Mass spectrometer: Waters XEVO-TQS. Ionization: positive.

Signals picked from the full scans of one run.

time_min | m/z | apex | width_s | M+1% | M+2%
1.79 | 182.244 | 5.7e6 | 54 | - | -
1.85 | 359.995 | 2.2e7 | 63 | - | -
1.85 | 359.931 | 2.0e7 | 66 | - | -
1.85 | 360.571 | 1.1e7 | 60 | - | -
1.85 | 182.052 | 9.5e6 | 54 | - | -
1.85 | 361.403 | 8.8e6 | 54 | - | -
1.85 | 361.083 | 8.0e6 | 57 | - | -
1.90 | 360.507 | 1.8e7 | 66 | - | -
1.90 | 162.209 | 8.8e6 | 79 | - | -
1.90 | 179.363 | 6.7e6 | 54 | - | -
1.95 | 359.739 | 1.2e7 | 76 | - | -
2.00 | 161.505 | 7.8e6 | 73 | - | -
2.16 | 136.030 | 3.9e7 | 16 | - | -
2.16 | 135.902 | 3.9e7 | 16 | - | -
2.16 | 135.966 | 3.8e7 | 16 | - | -
2.16 | 135.838 | 3.8e7 | 16 | - | -
2.16 | 136.094 | 3.8e7 | 16 | - | -
2.16 | 136.158 | 3.6e7 | 16 | - | -
2.16 | 135.774 | 3.4e7 | 16 | - | -
2.16 | 135.710 | 3.3e7 | 16 | - | -
2.16 | 135.646 | 3.3e7 | 16 | - | -
2.16 | 136.222 | 3.2e7 | 16 | - | -
2.16 | 136.286 | 2.6e7 | 16 | - | -
2.16 | 135.582 | 2.5e7 | 16 | - | -
2.16 | 135.518 | 1.5e7 | 16 | - | -
2.16 | 136.350 | 1.3e7 | 16 | - | -
2.16 | 137.118 | 5.1e6 | 13 | - | -
2.21 | 164.129 | 5.7e6 | 136 | - | -
2.32 | 178.659 | 2.4e7 | 63 | - | -
2.32 | 178.595 | 2.2e7 | 57 | - | -
2.32 | 161.761 | 1.2e7 | 85 | - | -
2.32 | 161.569 | 9.7e6 | 82 | - | -
2.37 | 179.043 | 2.9e7 | 57 | - | -
2.37 | 178.979 | 2.9e7 | 66 | - | -
2.37 | 178.723 | 2.8e7 | 63 | - | -
2.37 | 178.851 | 2.8e7 | 63 | - | -
2.37 | 178.787 | 2.7e7 | 63 | - | -
2.37 | 179.235 | 2.1e7 | 54 | - | -
2.37 | 178.531 | 1.5e7 | 70 | - | -
2.37 | 161.889 | 1.3e7 | 89 | - | -
2.37 | 161.825 | 1.3e7 | 66 | - | -
2.37 | 162.081 | 1.2e7 | 79 | - | -
2.37 | 162.145 | 1.1e7 | 89 | - | -
2.37 | 164.065 | 5.8e6 | 95 | - | -
2.43 | 179.107 | 2.9e7 | 57 | - | -
2.43 | 178.915 | 2.9e7 | 66 | - | -
2.43 | 179.171 | 2.6e7 | 60 | - | -
2.43 | 179.299 | 1.3e7 | 66 | - | -
2.43 | 161.953 | 1.3e7 | 85 | - | -
2.43 | 161.697 | 1.1e7 | 85 | - | -
2.43 | 178.467 | 9.1e6 | 79 | - | -
2.64 | 117.531 | 1.1e7 | 44 | - | -
2.64 | 345.017 | 9.7e6 | 22 | - | -
2.74 | 118.107 | 6.0e7 | 38 | - | -
2.74 | 117.915 | 5.9e7 | 38 | - | -
2.74 | 117.979 | 5.9e7 | 38 | - | -
2.74 | 118.171 | 5.7e7 | 41 | - | -
2.74 | 118.043 | 5.6e7 | 44 | - | -
2.74 | 117.851 | 5.5e7 | 38 | - | -
2.74 | 117.787 | 5.0e7 | 41 | - | -
2.74 | 118.235 | 5.0e7 | 38 | - | -
2.74 | 117.723 | 4.5e7 | 38 | - | -
2.74 | 118.299 | 3.6e7 | 41 | - | -
2.74 | 118.363 | 2.1e7 | 38 | - | -
2.74 | 199.078 | 1.5e7 | 32 | - | -
2.74 | 118.427 | 7.8e6 | 38 | - | -
2.74 | 200.934 | 6.9e6 | 28 | - | -
2.74 | 157.536 | 6.8e6 | 32 | - | -
2.74 | 165.025 | 4.9e6 | 44 | - | -
2.80 | 117.659 | 3.7e7 | 38 | - | -
2.80 | 117.595 | 2.8e7 | 38 | - | -
2.80 | 200.614 | 5.5e6 | 35 | - | -
2.80 | 119.003 | 5.4e6 | 38 | - | -
2.80 | 174.819 | 4.9e6 | 28 | - | -
2.85 | 157.984 | 1.0e7 | 32 | - | -
2.85 | 200.294 | 6.3e6 | 25 | - | -
2.90 | 199.974 | 1.8e7 | 28 | - | -
2.90 | 199.910 | 1.7e7 | 32 | - | -
2.90 | 199.782 | 1.6e7 | 25 | - | -
2.90 | 200.102 | 1.5e7 | 32 | - | -
2.90 | 199.846 | 1.5e7 | 22 | - | -
2.90 | 200.166 | 1.4e7 | 25 | - | -
2.90 | 200.038 | 1.4e7 | 32 | - | -
2.90 | 198.822 | 1.3e7 | 35 | - | -
2.90 | 199.718 | 1.3e7 | 28 | - | -
2.90 | 199.654 | 1.3e7 | 28 | - | -
2.90 | 199.590 | 1.2e7 | 28 | - | -
2.90 | 199.526 | 8.7e6 | 28 | - | -
2.90 | 200.870 | 8.4e6 | 32 | - | -
2.90 | 200.230 | 8.3e6 | 28 | - | -
2.90 | 262.894 | 7.6e6 | 16 | - | -
2.90 | 263.086 | 7.6e6 | 19 | - | -
2.90 | 262.638 | 7.1e6 | 19 | - | -
2.90 | 262.766 | 7.0e6 | 13 | - | -
2.90 | 263.022 | 6.8e6 | 19 | - | -
2.90 | 262.702 | 6.7e6 | 13 | - | -
2.90 | 201.062 | 6.7e6 | 35 | - | -
2.90 | 262.830 | 6.4e6 | 13 | - | -
2.90 | 200.806 | 6.2e6 | 32 | - | -
2.90 | 200.742 | 6.0e6 | 32 | - | -
2.90 | 200.998 | 5.9e6 | 32 | - | -
2.90 | 199.462 | 5.7e6 | 28 | - | -
2.90 | 201.190 | 5.5e6 | 25 | - | -
2.90 | 202.150 | 5.4e6 | 22 | - | -
2.90 | 164.961 | 5.3e6 | 22 | - | -
2.90 | 157.472 | 5.2e6 | 35 | - | -
2.95 | 128.925 | 8.8e6 | 19 | - | -
2.95 | 128.669 | 8.3e6 | 19 | - | -
2.95 | 201.126 | 8.0e6 | 32 | - | -
2.95 | 128.797 | 7.9e6 | 16 | - | -
2.95 | 128.733 | 7.6e6 | 19 | - | -
2.95 | 128.989 | 7.6e6 | 22 | - | -
2.95 | 129.053 | 7.5e6 | 19 | - | -
2.95 | 262.958 | 7.5e6 | 13 | - | -
2.95 | 128.861 | 7.1e6 | 22 | - | -
2.95 | 262.574 | 6.4e6 | 19 | - | -
2.95 | 128.541 | 5.0e6 | 16 | - | -
2.95 | 263.214 | 4.9e6 | 16 | - | -
3.11 | 267.759 | 7.0e6 | 41 | - | -
3.11 | 129.117 | 6.7e6 | 19 | - | -
3.11 | 268.015 | 6.4e6 | 41 | - | -
3.11 | 267.951 | 5.9e6 | 76 | - | -
3.11 | 267.631 | 5.4e6 | 79 | - | -
3.11 | 128.605 | 5.1e6 | 19 | - | -
3.11 | 269.551 | 4.9e6 | 54 | - | -
3.16 | 269.871 | 7.0e6 | 35 | - | -
3.16 | 267.887 | 6.1e6 | 60 | - | -
3.16 | 268.079 | 5.8e6 | 60 | - | -
3.16 | 267.695 | 5.7e6 | 54 | - | -
3.16 | 269.743 | 5.6e6 | 63 | - | -
3.16 | 269.999 | 5.4e6 | 66 | - | -
3.16 | 269.487 | 5.2e6 | 44 | - | -
3.22 | 269.679 | 5.0e6 | 73 | - | -
3.27 | 267.823 | 6.3e6 | 38 | - | -
3.27 | 269.807 | 5.4e6 | 73 | - | -
3.38 | 269.935 | 5.5e6 | 63 | - | -
6.56 | 139.934 | 9.2e6 | 32 | - | -
6.56 | 139.742 | 8.6e6 | 32 | - | -
6.56 | 139.678 | 8.2e6 | 22 | - | -
6.56 | 140.062 | 8.0e6 | 28 | - | -
6.61 | 139.998 | 7.3e6 | 35 | - | -
6.61 | 139.614 | 7.2e6 | 25 | - | -
6.61 | 140.126 | 6.2e6 | 32 | - | -
6.66 | 139.870 | 6.1e6 | 32 | - | -
6.72 | 139.806 | 6.7e6 | 32 | - | -
6.72 | 140.190 | 5.9e6 | 35 | - | -
14.99 | 117.787 | 6.8e6 | 58 | - | -
15.10 | 391.103 | 5.9e6 | 13 | - | -
15.21 | 332.151 | 1.3e8 | 36 | - | -
15.21 | 332.087 | 1.3e8 | 36 | - | -
15.21 | 332.215 | 1.3e8 | 36 | - | -
15.21 | 332.535 | 1.3e8 | 23 | - | -
15.21 | 332.471 | 1.3e8 | 30 | - | -
15.21 | 331.959 | 1.3e8 | 33 | - | -
15.21 | 331.895 | 1.3e8 | 33 | - | -
15.21 | 331.831 | 1.3e8 | 30 | - | -
15.21 | 332.279 | 1.3e8 | 33 | - | -
15.21 | 332.023 | 1.3e8 | 33 | - | -
15.21 | 332.407 | 1.3e8 | 33 | - | -
15.21 | 331.767 | 1.3e8 | 23 | - | -
15.21 | 332.343 | 1.3e8 | 33 | - | -
15.21 | 331.703 | 1.3e8 | 20 | - | -
15.21 | 333.239 | 1.3e8 | 17 | - | -
15.21 | 333.111 | 1.3e8 | 17 | - | -
15.21 | 333.047 | 1.3e8 | 17 | - | -
15.21 | 333.175 | 1.2e8 | 17 | - | -
15.21 | 332.599 | 1.2e8 | 17 | - | -
15.21 | 333.303 | 1.2e8 | 17 | - | -
15.21 | 332.983 | 1.2e8 | 17 | - | -
15.21 | 333.367 | 1.1e8 | 17 | - | -
15.21 | 332.919 | 1.1e8 | 17 | - | -
15.21 | 332.855 | 1.1e8 | 17 | - | -
15.21 | 333.431 | 1.0e8 | 17 | - | -
15.21 | 332.727 | 1.0e8 | 17 | - | -
15.21 | 332.791 | 9.4e7 | 17 | - | -
15.21 | 332.663 | 9.0e7 | 17 | - | -
15.21 | 304.179 | 7.9e7 | 16 | - | -
15.21 | 333.495 | 7.5e7 | 17 | - | -
15.21 | 304.243 | 7.3e7 | 13 | - | -
15.21 | 304.051 | 7.3e7 | 13 | - | -
15.21 | 303.987 | 7.0e7 | 13 | - | -
15.21 | 304.371 | 6.6e7 | 13 | - | -
15.21 | 331.639 | 6.3e7 | 17 | - | -
15.21 | 303.859 | 6.1e7 | 13 | - | -
15.21 | 304.435 | 5.7e7 | 13 | - | -
15.21 | 333.559 | 5.2e7 | 14 | - | -
15.21 | 303.731 | 4.1e7 | 17 | - | -
15.21 | 333.623 | 2.9e7 | 14 | - | -
15.21 | 333.687 | 2.0e7 | 14 | - | -
15.21 | 334.071 | 1.8e7 | 14 | - | -
15.21 | 334.135 | 1.7e7 | 14 | - | -
15.21 | 305.011 | 1.7e7 | 17 | - | -
15.21 | 334.007 | 1.7e7 | 9 | - | -
15.21 | 334.263 | 1.6e7 | 14 | - | -
15.21 | 334.327 | 1.5e7 | 14 | - | -
15.21 | 334.199 | 1.5e7 | 14 | - | -
15.21 | 333.943 | 1.5e7 | 17 | - | -
15.21 | 333.751 | 1.4e7 | 14 | - | -
15.21 | 333.815 | 1.4e7 | 14 | - | -
15.21 | 304.755 | 1.4e7 | 13 | - | -
